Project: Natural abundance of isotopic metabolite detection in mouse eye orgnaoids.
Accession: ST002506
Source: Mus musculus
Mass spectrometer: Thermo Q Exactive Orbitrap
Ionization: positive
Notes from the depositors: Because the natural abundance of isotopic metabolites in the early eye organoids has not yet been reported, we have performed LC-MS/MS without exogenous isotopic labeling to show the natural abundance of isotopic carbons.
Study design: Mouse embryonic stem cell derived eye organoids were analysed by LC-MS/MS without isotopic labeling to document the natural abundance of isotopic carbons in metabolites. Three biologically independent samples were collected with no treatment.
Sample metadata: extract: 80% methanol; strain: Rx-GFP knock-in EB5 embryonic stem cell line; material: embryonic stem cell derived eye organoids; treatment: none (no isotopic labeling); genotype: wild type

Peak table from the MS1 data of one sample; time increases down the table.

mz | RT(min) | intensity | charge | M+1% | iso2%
182.1284 | 6.33 | 1.0e5 | - | - | -
200.9617 | 6.33 | 1.0e5 | - | - | -
128.1085 | 6.33 | 9.9e4 | - | - | -
118.0601 | 6.33 | 9.7e4 | - | - | -
616.3429 | 6.33 | 7.7e4 | - | - | -
196.1802 | 6.33 | 7.6e4 | - | - | -
208.1151 | 6.33 | 7.2e4 | - | - | -
175.1340 | 6.33 | 6.5e4 | - | - | -
138.0659 | 6.33 | 6.4e4 | - | - | -
115.1228 | 6.33 | 6.0e4 | - | - | -
216.1798 | 6.33 | 6.0e4 | - | - | -
168.1124 | 6.33 | 5.8e4 | - | - | -
185.1374 | 6.33 | 5.7e4 | - | - | -
157.1332 | 6.33 | 5.4e4 | - | - | -
206.1306 | 6.33 | 5.0e4 | - | - | -
98.0599 | 6.33 | 4.7e4 | - | - | -
260.2052 | 6.33 | 4.7e4 | - | - | -
277.2122 | 6.33 | 4.6e4 | - | - | -
149.0819 | 6.33 | 4.5e4 | - | - | -
156.0766 | 6.33 | 3.7e4 | - | - | -
178.1334 | 6.35 | 4.0e5 | - | - | -
198.0102 | 6.35 | 2.5e5 | - | - | -
194.1583 | 6.35 | 1.8e5 | - | - | -
261.0688 | 6.35 | 1.7e5 | - | - | -
156.9837 | 6.35 | 1.7e5 | - | - | -
731.9963 | 6.35 | 1.2e5 | - | - | -
200.0073 | 6.35 | 9.7e4 | - | - | -
121.0395 | 6.35 | 6.5e4 | - | - | -
195.1488 | 6.35 | 5.2e4 | - | - | -
193.0967 | 6.35 | 4.9e4 | - | - | -
78.0459 | 6.35 | 4.5e4 | - | - | -
199.1896 | 6.35 | 4.2e4 | - | - | -
252.1534 | 6.35 | 4.2e4 | - | - | -
131.0717 | 6.35 | 4.1e4 | - | - | -
231.1528 | 6.35 | 3.6e4 | - | - | -
216.1879 | 6.38 | 6.0e4 | - | - | -
84.0573 | 6.41 | 9.8e4 | - | - | -
108.0681 | 6.41 | 6.7e4 | - | - | -
187.1447 | 6.44 | 5.0e4 | - | - | -
117.0841 | 6.44 | 4.5e4 | - | - | -
248.2051 | 6.44 | 4.3e4 | - | - | -
267.1272 | 6.44 | 3.9e4 | - | - | -
130.0650 | 6.47 | 1.6e5 | - | - | -
115.0501 | 6.47 | 1.0e5 | - | - | -
101.0703 | 6.47 | 5.5e4 | - | - | -
118.0903 | 6.47 | 4.9e4 | - | - | -
231.1623 | 6.47 | 3.8e4 | - | - | -
74.0785 | 6.50 | 3.2e4 | - | - | -
377.1444 | 6.52 | 4.4e5 | 1 | 18 | -
580.2706 | 6.52 | 3.6e5 | - | - | -
499.0558 | 6.52 | 3.2e5 | - | - | -
735.9902 | 6.52 | 1.5e5 | - | - | -
716.0213 | 6.52 | 1.3e5 | - | - | -
720.0155 | 6.52 | 1.3e5 | - | - | -
153.1383 | 6.52 | 9.8e4 | - | - | -
263.1967 | 6.52 | 5.7e4 | - | - | -
123.0403 | 6.52 | 5.4e4 | - | - | -
204.1428 | 6.52 | 4.3e4 | - | - | -
172.0963 | 6.52 | 3.1e4 | - | - | -
126.0660 | 6.55 | 1.5e5 | - | - | -
157.1429 | 6.55 | 6.4e4 | - | - | -
138.0427 | 6.55 | 6.2e4 | - | - | -
253.0927 | 6.55 | 5.1e4 | - | - | -
199.1534 | 6.55 | 4.4e4 | - | - | -
118.0773 | 6.58 | 2.5e5 | - | - | -
234.1429 | 6.61 | 5.2e4 | - | - | -
80.0494 | 6.64 | 5.6e4 | - | - | -
232.0431 | 6.67 | 6.8e4 | - | - | -
118.0826 | 6.67 | 6.3e4 | - | - | -
159.1228 | 6.67 | 5.7e4 | - | - | -
141.0657 | 6.67 | 4.9e4 | - | - | -
199.1801 | 6.69 | 5.2e4 | - | - | -
94.5454 | 6.69 | 4.8e4 | - | - | -
150.0772 | 6.69 | 3.8e4 | - | - | -
209.9868 | 6.72 | 7.0e4 | - | - | -
120.0555 | 6.72 | 4.6e4 | - | - | -
194.0094 | 6.75 | 6.1e5 | 1 | 12 | -
102.1276 | 6.75 | 5.8e5 | - | - | -
143.1183 | 6.75 | 1.4e5 | - | - | -
722.0133 | 6.75 | 6.4e4 | - | - | -
156.9772 | 6.75 | 5.7e4 | - | - | -
164.9596 | 6.75 | 5.7e4 | - | - | -
109.0759 | 6.75 | 4.8e4 | - | - | -
168.0764 | 6.75 | 4.5e4 | - | - | -
157.1334 | 6.75 | 3.7e4 | - | - | -
287.0434 | 6.78 | 1.3e5 | - | - | -
139.0500 | 6.78 | 9.3e4 | - | - | -
114.0704 | 6.78 | 6.4e4 | - | - | -
198.1327 | 6.78 | 5.8e4 | - | - | -
141.1205 | 6.78 | 5.6e4 | - | - | -
162.1307 | 6.78 | 5.5e4 | - | - | -
162.1127 | 6.78 | 5.5e4 | - | - | -
132.1106 | 6.78 | 5.1e4 | - | - | -
220.1326 | 6.78 | 4.7e4 | - | - | -
182.1641 | 6.78 | 4.1e4 | - | - | -
120.0916 | 6.78 | 4.0e4 | - | - | -
142.1241 | 6.81 | 8.6e4 | - | - | -
179.1173 | 6.81 | 6.8e4 | - | - | -
127.1050 | 6.81 | 4.6e4 | - | - | -
248.2052 | 6.81 | 4.3e4 | - | - | -
